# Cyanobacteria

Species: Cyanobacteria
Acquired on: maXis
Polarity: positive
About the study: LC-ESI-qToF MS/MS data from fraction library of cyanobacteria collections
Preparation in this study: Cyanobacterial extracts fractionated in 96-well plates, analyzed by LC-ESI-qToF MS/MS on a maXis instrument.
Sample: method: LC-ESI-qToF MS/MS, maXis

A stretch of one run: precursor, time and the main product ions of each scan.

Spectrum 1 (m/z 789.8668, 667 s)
pico m/z 743.472, int. 54
pico m/z 724.504, int. 41
pico m/z 723.493, int. 107
pico m/z 722.493, int. 413
pico m/z 721.488, int. 999
pico m/z 521.304, int. 67
pico m/z 441.245, int. 220

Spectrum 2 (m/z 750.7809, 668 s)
pico m/z 748.474, int. 46
pico m/z 746.843, int. 59
pico m/z 713.392, int. 81
pico m/z 712.384, int. 134
pico m/z 711.380, int. 361
pico m/z 710.385, int. 496
pico m/z 709.381, int. 999
pico m/z 693.347, int. 50
pico m/z 653.316, int. 47
pico m/z 444.408, int. 60
pico m/z 414.375, int. 53

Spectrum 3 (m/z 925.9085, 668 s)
pico m/z 924.387, int. 104
pico m/z 924.318, int. 93
pico m/z 923.789, int. 66
pico m/z 923.397, int. 75
pico m/z 923.292, int. 91
pico m/z 923.005, int. 86
pico m/z 922.390, int. 70
pico m/z 922.281, int. 69
pico m/z 922.002, int. 143
pico m/z 880.447, int. 133
pico m/z 879.439, int. 254
pico m/z 744.463, int. 115
pico m/z 743.467, int. 102
pico m/z 724.506, int. 184
pico m/z 723.499, int. 135
pico m/z 722.648, int. 82
pico m/z 722.490, int. 354
pico m/z 721.573, int. 100
pico m/z 721.489, int. 999
pico m/z 707.636, int. 63
pico m/z 619.318, int. 75
pico m/z 543.072, int. 63
pico m/z 541.807, int. 66
pico m/z 521.307, int. 96
pico m/z 494.564, int. 63
pico m/z 486.240, int. 70
pico m/z 481.237, int. 133
pico m/z 432.139, int. 81
pico m/z 393.316, int. 63
pico m/z 309.259, int. 64
pico m/z 299.122, int. 71
pico m/z 237.231, int. 88
pico m/z 232.948, int. 64
pico m/z 226.954, int. 76
pico m/z 215.062, int. 69
pico m/z 211.074, int. 65

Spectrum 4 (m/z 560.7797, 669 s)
pico m/z 558.457, int. 999
pico m/z 558.335, int. 485
pico m/z 558.276, int. 485
pico m/z 557.657, int. 600
pico m/z 557.490, int. 614
pico m/z 557.300, int. 714
pico m/z 557.086, int. 528
pico m/z 544.306, int. 628
pico m/z 540.516, int. 543
pico m/z 529.910, int. 571
pico m/z 528.555, int. 657
pico m/z 526.275, int. 600
pico m/z 523.317, int. 528
pico m/z 522.457, int. 571
pico m/z 520.306, int. 571
pico m/z 517.276, int. 528
pico m/z 490.823, int. 571
pico m/z 480.388, int. 600
pico m/z 466.491, int. 728
pico m/z 453.179, int. 600
pico m/z 428.050, int. 571
pico m/z 425.884, int. 500
pico m/z 403.307, int. 657
pico m/z 354.897, int. 757
pico m/z 318.328, int. 628
pico m/z 307.111, int. 771
pico m/z 284.092, int. 514
pico m/z 233.908, int. 685
pico m/z 229.137, int. 642
pico m/z 217.098, int. 657
pico m/z 211.080, int. 500
pico m/z 166.084, int. 571
pico m/z 156.991, int. 585

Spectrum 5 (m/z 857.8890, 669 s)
pico m/z 856.355, int. 60
pico m/z 855.496, int. 153
pico m/z 855.422, int. 72
pico m/z 855.329, int. 121
pico m/z 855.168, int. 88
pico m/z 854.647, int. 58
pico m/z 854.589, int. 73
pico m/z 854.536, int. 58
pico m/z 854.425, int. 81
pico m/z 854.383, int. 82
pico m/z 791.496, int. 85
pico m/z 724.490, int. 64
pico m/z 723.496, int. 249
pico m/z 722.491, int. 362
pico m/z 721.487, int. 999
pico m/z 583.965, int. 52
pico m/z 557.324, int. 54
pico m/z 555.298, int. 91
pico m/z 553.268, int. 74
pico m/z 551.260, int. 75
pico m/z 536.738, int. 54
pico m/z 441.242, int. 141
pico m/z 405.119, int. 58
pico m/z 362.926, int. 60
pico m/z 337.271, int. 52
pico m/z 257.205, int. 56
pico m/z 257.097, int. 54
pico m/z 251.246, int. 133
pico m/z 251.203, int. 55
pico m/z 249.228, int. 162
pico m/z 239.015, int. 53
pico m/z 226.952, int. 78
pico m/z 191.052, int. 62
pico m/z 181.174, int. 57
pico m/z 172.996, int. 51
pico m/z 141.036, int. 51

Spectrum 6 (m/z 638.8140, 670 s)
pico m/z 636.545, int. 547
pico m/z 636.422, int. 999
pico m/z 636.359, int. 330
pico m/z 635.552, int. 512
pico m/z 635.283, int. 356
pico m/z 626.203, int. 348
pico m/z 619.376, int. 321
pico m/z 600.589, int. 417
pico m/z 599.458, int. 330
pico m/z 596.573, int. 321
pico m/z 589.953, int. 348
pico m/z 572.264, int. 330
pico m/z 558.270, int. 382
pico m/z 555.805, int. 391
pico m/z 555.308, int. 348
pico m/z 521.516, int. 339
pico m/z 521.398, int. 330
pico m/z 505.426, int. 330
pico m/z 504.428, int. 373
pico m/z 362.924, int. 373
pico m/z 351.244, int. 330
pico m/z 343.128, int. 426
pico m/z 319.258, int. 443
pico m/z 284.263, int. 365
pico m/z 275.162, int. 356
pico m/z 265.955, int. 373
pico m/z 257.129, int. 408
pico m/z 256.119, int. 321
pico m/z 243.186, int. 452
pico m/z 226.946, int. 382
pico m/z 173.153, int. 426
pico m/z 169.074, int. 417
pico m/z 167.134, int. 339
pico m/z 164.917, int. 756
pico m/z 125.011, int. 365

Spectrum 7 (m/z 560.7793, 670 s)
pico m/z 559.278, int. 983
pico m/z 558.286, int. 700
pico m/z 557.434, int. 833
pico m/z 557.332, int. 683
pico m/z 546.497, int. 683
pico m/z 538.491, int. 750
pico m/z 527.321, int. 800
pico m/z 525.869, int. 783
pico m/z 524.419, int. 816
pico m/z 520.003, int. 716
pico m/z 514.419, int. 800
pico m/z 512.251, int. 716
pico m/z 490.312, int. 666
pico m/z 488.494, int. 783
pico m/z 447.419, int. 650
pico m/z 438.441, int. 716
pico m/z 400.232, int. 766
pico m/z 371.689, int. 700
pico m/z 331.124, int. 849
pico m/z 309.297, int. 999
pico m/z 285.008, int. 800
pico m/z 273.211, int. 766
pico m/z 257.269, int. 900
pico m/z 226.954, int. 833
pico m/z 220.060, int. 800
pico m/z 210.084, int. 833
pico m/z 199.144, int. 833
pico m/z 194.128, int. 916
pico m/z 187.027, int. 783
pico m/z 184.924, int. 816
pico m/z 155.141, int. 733
pico m/z 139.031, int. 916

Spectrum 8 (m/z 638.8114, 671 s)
pico m/z 638.808, int. 462
pico m/z 636.493, int. 419
pico m/z 636.423, int. 999
pico m/z 636.351, int. 430
pico m/z 636.284, int. 408
pico m/z 635.544, int. 451
pico m/z 622.291, int. 408
pico m/z 617.648, int. 473
pico m/z 609.369, int. 451
pico m/z 605.901, int. 558
pico m/z 570.313, int. 505
pico m/z 561.585, int. 494
pico m/z 555.340, int. 473
pico m/z 504.485, int. 397
pico m/z 488.278, int. 612
pico m/z 481.378, int. 419
pico m/z 430.914, int. 537
pico m/z 395.208, int. 494
pico m/z 392.929, int. 419
pico m/z 371.162, int. 419
pico m/z 368.248, int. 430
pico m/z 363.942, int. 537
pico m/z 337.233, int. 451
pico m/z 281.111, int. 419
pico m/z 267.177, int. 430
pico m/z 244.201, int. 451
pico m/z 227.955, int. 623
pico m/z 226.949, int. 645
pico m/z 216.922, int. 548
pico m/z 202.132, int. 505
pico m/z 196.980, int. 441
pico m/z 190.112, int. 505
pico m/z 185.125, int. 430
pico m/z 180.139, int. 408
pico m/z 142.936, int. 537
pico m/z 129.985, int. 484

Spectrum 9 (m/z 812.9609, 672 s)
pico m/z 811.363, int. 265
pico m/z 810.532, int. 753
pico m/z 810.443, int. 352
pico m/z 809.527, int. 999
pico m/z 809.442, int. 257
pico m/z 809.306, int. 208
pico m/z 794.555, int. 250
pico m/z 793.539, int. 197
pico m/z 722.459, int. 212
pico m/z 611.379, int. 303
pico m/z 597.350, int. 337
pico m/z 570.343, int. 204
pico m/z 569.387, int. 231
pico m/z 569.327, int. 341
pico m/z 513.264, int. 220
pico m/z 499.318, int. 276
pico m/z 499.278, int. 288
pico m/z 498.317, int. 254
pico m/z 497.307, int. 394
pico m/z 455.264, int. 193
pico m/z 443.182, int. 201
pico m/z 392.277, int. 220
pico m/z 387.127, int. 193
pico m/z 386.184, int. 367
pico m/z 385.184, int. 310
pico m/z 373.111, int. 534
pico m/z 360.111, int. 208
pico m/z 315.108, int. 231
pico m/z 313.271, int. 273
pico m/z 301.083, int. 276
pico m/z 242.073, int. 204
pico m/z 181.067, int. 223
pico m/z 146.117, int. 235
pico m/z 131.088, int. 227
pico m/z 125.069, int. 329
pico m/z 123.039, int. 220

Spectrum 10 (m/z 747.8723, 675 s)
pico m/z 745.412, int. 119
pico m/z 744.880, int. 88
pico m/z 744.423, int. 124
pico m/z 742.726, int. 55
pico m/z 741.934, int. 52
pico m/z 712.377, int. 72
pico m/z 711.382, int. 419
pico m/z 710.388, int. 282
pico m/z 709.451, int. 127
pico m/z 709.382, int. 999
pico m/z 695.326, int. 67
pico m/z 694.353, int. 64
pico m/z 693.348, int. 60
pico m/z 522.344, int. 58
pico m/z 521.385, int. 56
pico m/z 521.304, int. 118
pico m/z 494.558, int. 64
pico m/z 467.263, int. 227
pico m/z 444.435, int. 67
pico m/z 442.400, int. 67
pico m/z 440.390, int. 90
pico m/z 426.411, int. 70
pico m/z 414.367, int. 93
pico m/z 404.347, int. 67
pico m/z 368.421, int. 62
pico m/z 328.231, int. 63
pico m/z 322.106, int. 56
pico m/z 313.275, int. 56
pico m/z 287.095, int. 52
pico m/z 206.958, int. 60
pico m/z 185.049, int. 82
pico m/z 175.041, int. 51
pico m/z 147.114, int. 52
pico m/z 125.065, int. 56
pico m/z 121.103, int. 55

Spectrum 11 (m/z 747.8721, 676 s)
pico m/z 745.558, int. 102
pico m/z 745.448, int. 162
pico m/z 745.402, int. 73
pico m/z 745.293, int. 70
pico m/z 744.849, int. 90
pico m/z 744.428, int. 119
pico m/z 744.307, int. 63
pico m/z 743.406, int. 74
pico m/z 712.393, int. 135
pico m/z 711.378, int. 339
pico m/z 710.380, int. 451
pico m/z 709.381, int. 999
pico m/z 693.350, int. 120
pico m/z 654.325, int. 80
pico m/z 494.562, int. 129
pico m/z 479.373, int. 70
pico m/z 468.255, int. 75
pico m/z 444.399, int. 83
pico m/z 443.192, int. 66
pico m/z 442.412, int. 111
pico m/z 442.189, int. 84
pico m/z 441.389, int. 190
pico m/z 420.130, int. 62
pico m/z 404.375, int. 80
pico m/z 394.189, int. 70
pico m/z 393.142, int. 69
pico m/z 345.196, int. 62
pico m/z 272.078, int. 63
pico m/z 257.123, int. 62
pico m/z 235.219, int. 75
pico m/z 226.953, int. 66
pico m/z 200.960, int. 74
pico m/z 158.962, int. 74
pico m/z 142.940, int. 67
pico m/z 133.089, int. 71
pico m/z 93.072, int. 91

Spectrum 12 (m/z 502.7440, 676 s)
pico m/z 500.515, int. 999
pico m/z 500.368, int. 424
pico m/z 500.302, int. 477
pico m/z 500.209, int. 380
pico m/z 499.457, int. 345
pico m/z 468.293, int. 318
pico m/z 465.383, int. 380
pico m/z 444.541, int. 362
pico m/z 437.251, int. 354
pico m/z 389.842, int. 283
pico m/z 388.846, int. 327
pico m/z 362.672, int. 345
pico m/z 324.191, int. 345
pico m/z 320.875, int. 309
pico m/z 301.167, int. 318
pico m/z 295.130, int. 442
pico m/z 257.132, int. 407
pico m/z 226.952, int. 504
pico m/z 206.120, int. 380
pico m/z 184.888, int. 592
pico m/z 147.076, int. 354
pico m/z 110.059, int. 345
